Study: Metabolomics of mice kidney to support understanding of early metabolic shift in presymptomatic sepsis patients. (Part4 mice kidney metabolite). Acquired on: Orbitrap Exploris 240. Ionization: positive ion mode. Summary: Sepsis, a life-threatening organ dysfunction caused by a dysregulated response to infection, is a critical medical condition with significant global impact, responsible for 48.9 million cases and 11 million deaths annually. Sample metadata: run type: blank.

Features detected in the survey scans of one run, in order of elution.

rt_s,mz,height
382,225.110,1.3e5
382,287.081,9.3e4
383,253.164,5.5e5
383,188.152,3.5e5
383,416.213,3.2e5
383,416.228,1.8e5
383,102.091,1.7e5
383,128.131,7.8e4
383,216.123,4.2e4
383,283.213,1.1e5
383,181.086,6.0e4
383,460.255,3.7e4
384,419.775,2.8e5
384,581.380,9.9e4
384,197.128,8.0e4
384,448.275,4.4e4
384,246.206,4.2e4
385,278.233,1.4e5
385,237.133,6.3e4
385,224.123,3.8e4
386,173.081,9.1e4
386,211.144,9.0e4
386,350.207,6.7e4
386,298.186,3.7e4
386,207.123,3.2e4
386,358.222,4.3e5
386,374.239,1.8e5
386,114.066,1.0e5
386,207.099,6.1e4
386,129.055,5.9e4
386,372.220,4.2e4
387,279.134,1.4e5
387,512.300,8.9e4
387,122.060,6.1e4
387,292.192,3.9e4
388,389.588,3.6e5
388,156.102,2.1e5
388,462.291,1.1e5
388,270.191,1.0e5
388,174.112,7.0e4
388,196.095,6.1e4
388,268.139,5.8e4
388,175.036,4.8e4
388,267.121,3.9e4
388,182.081,3.5e4
389,328.197,2.1e5
389,460.239,1.7e5
389,222.149,1.3e5
389,158.117,1.3e5
389,180.100,6.4e4
389,212.127,4.2e4
390,179.128,8.3e4
390,130.050,3.6e4
390,567.364,1.1e5
390,218.139,8.3e4
390,191.128,6.9e4
390,209.165,5.2e4
390,145.086,4.0e4
390,133.962,3.2e4
391,414.249,4.5e5
391,665.289,1.1e5
391,150.112,3.6e4
392,673.358,2.6e5
392,297.191,1.6e5
392,314.218,1.5e5
392,160.133,1.2e5
392,357.215,7.4e4
392,190.159,5.4e4
392,172.097,3.2e4
392,195.088,3.0e5
392,418.265,1.9e5
392,788.414,1.5e5
392,144.102,7.5e4
392,374.579,7.1e4
392,190.107,6.3e4
392,241.105,4.9e4
392,290.160,4.5e4
392,257.100,3.9e4
392,188.143,3.5e4
392,235.118,3.2e4
393,372.202,3.9e5
393,253.164,2.7e5
393,213.073,9.1e4
393,561.364,8.6e4
393,168.138,3.9e4
393,224.956,3.2e4
394,504.265,1.6e5
394,115.037,1.2e5
394,197.080,7.8e4
395,223.154,2.8e5
395,415.254,1.7e5
395,349.217,1.3e5
395,243.134,9.7e4
395,697.428,6.5e4
395,491.796,5.3e4
395,321.204,4.8e4
395,342.212,4.5e4
395,191.154,4.1e4
395,177.091,7.4e4
395,129.055,3.5e4
